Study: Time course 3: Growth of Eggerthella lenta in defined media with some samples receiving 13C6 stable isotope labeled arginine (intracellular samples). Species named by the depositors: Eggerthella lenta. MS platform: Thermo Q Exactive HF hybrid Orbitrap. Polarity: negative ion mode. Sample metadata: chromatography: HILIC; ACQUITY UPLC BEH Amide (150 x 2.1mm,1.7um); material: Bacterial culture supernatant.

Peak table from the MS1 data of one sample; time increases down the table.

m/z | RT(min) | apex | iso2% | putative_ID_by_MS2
78.919 | 4.23 | 3.3e5 | - |
91.004 | 4.24 | 2.7e6 | - |
233.808 | 4.24 | 7.9e5 | - |
231.811 | 4.24 | 6.7e5 | - |
80.917 | 4.24 | 4.2e5 | - |
206.789 | 4.24 | 3.1e5 | - |
222.765 | 4.24 | 3.1e5 | - |
258.830 | 4.24 | 3.0e5 | 93 |
102.056 | 4.24 | 2.3e5 | - |
178.815 | 4.25 | 2.8e5 | - |
116.036 | 4.32 | 2.9e5 | - |
61.988 | 4.33 | 1.6e6 | - |
91.004 | 4.42 | 2.9e6 | - |
132.868 | 4.42 | 4.6e5 | - |
116.035 | 4.42 | 4.1e5 | - |
89.025 | 4.42 | 4.0e5 | - |
61.988 | 4.44 | 1.4e6 | - |
61.988 | 4.48 | 1.8e6 | - |
103.004 | 4.49 | 2.1e6 | 1 |
61.988 | 4.55 | 1.5e6 | - |
91.004 | 4.57 | 2.9e6 | - |
61.988 | 4.58 | 1.9e6 | - |
214.880 | 4.59 | 2.0e6 | - |
241.899 | 4.59 | 8.2e5 | - |
216.877 | 4.59 | 6.0e5 | - |
164.072 | 4.64 | 3.2e5 | - | C9H10NO2-
207.078 | 4.64 | 2.4e5 | - |
91.004 | 4.78 | 2.8e6 | - |
61.988 | 4.78 | 1.8e6 | - |
306.058 | 4.79 | 2.0e6 | 2 |
243.062 | 4.79 | 9.3e5 | - |
289.068 | 4.79 | 6.9e5 | - |
132.868 | 4.79 | 4.7e5 | - |
116.072 | 4.79 | 4.0e5 | - |
105.989 | 4.79 | 3.6e5 | - |
279.039 | 4.79 | 3.0e5 | 33 |
61.988 | 4.83 | 1.5e6 | - |
91.004 | 4.94 | 2.9e6 | - |
162.023 | 4.94 | 5.6e5 | 5 | C5H8NO3S-
289.943 | 4.94 | 2.3e5 | - |
91.004 | 5.09 | 3.0e6 | - |
103.004 | 5.10 | 6.2e5 | - |
61.988 | 5.11 | 1.9e6 | - |
103.004 | 5.18 | 3.1e5 | - |
132.868 | 5.19 | 5.2e5 | - |
91.004 | 5.23 | 2.8e6 | - |
61.988 | 5.23 | 1.9e6 | - |
132.868 | 5.23 | 5.3e5 | - |
254.016 | 5.26 | 1.2e6 | 2 |
226.997 | 5.28 | 4.9e5 | 33 |
130.087 | 5.28 | 2.9e5 | - | C6H12NO2-
305.013 | 5.28 | 2.4e5 | - |
160.842 | 5.31 | 6.5e5 | - |
61.988 | 5.41 | 1.8e6 | - |
91.004 | 5.46 | 3.1e6 | - |
61.988 | 5.46 | 2.0e6 | - |
132.868 | 5.49 | 5.9e5 | - |
309.102 | 5.54 | 2.4e5 | - | C12H21O7S-
91.004 | 5.55 | 2.9e6 | - |
160.842 | 5.55 | 8.8e5 | - |
132.868 | 5.61 | 6.3e5 | - |
91.004 | 5.66 | 2.7e6 | - |
61.988 | 5.66 | 1.9e6 | - |
132.868 | 5.66 | 6.8e5 | - |
91.004 | 5.74 | 2.9e6 | - |
61.988 | 5.78 | 2.1e6 | - |
160.842 | 5.83 | 1.2e6 | - |
91.004 | 5.88 | 2.7e6 | - |
61.988 | 5.93 | 2.0e6 | - |
61.988 | 5.97 | 2.0e6 | - |
160.842 | 5.99 | 1.4e6 | - |
91.004 | 6.03 | 2.9e6 | - |
61.988 | 6.05 | 1.9e6 | - |
61.988 | 6.09 | 1.9e6 | - |
61.988 | 6.12 | 1.9e6 | - |
187.861 | 6.14 | 2.7e6 | 63 |
141.868 | 6.14 | 2.6e5 | - |
191.855 | 6.15 | 2.8e5 | - |
267.074 | 6.20 | 4.9e5 | - |
61.988 | 6.22 | 2.0e6 | - |
146.966 | 6.22 | 9.0e5 | - |
91.004 | 6.25 | 2.8e6 | - |
160.842 | 6.25 | 2.2e6 | - |
61.988 | 6.26 | 1.5e6 | - |
61.988 | 6.31 | 2.0e6 | - |
61.988 | 6.34 | 1.5e6 | - |
116.035 | 6.36 | 6.1e5 | - | C4H6NO3-
61.988 | 6.38 | 1.9e6 | - |
61.988 | 6.41 | 2.0e6 | - |
214.880 | 6.42 | 1.0e6 | - |
216.877 | 6.42 | 3.0e5 | - |
180.900 | 6.44 | 2.3e5 | - |
91.004 | 6.46 | 2.8e6 | - |
61.988 | 6.47 | 1.8e6 | - |
132.868 | 6.54 | 1.2e6 | - |
134.865 | 6.54 | 1.0e6 | - |
136.863 | 6.54 | 3.6e5 | - |
187.861 | 6.55 | 4.4e6 | 61 |
91.004 | 6.55 | 3.0e6 | - |
116.035 | 6.55 | 7.3e5 | - | C4H6NO3-
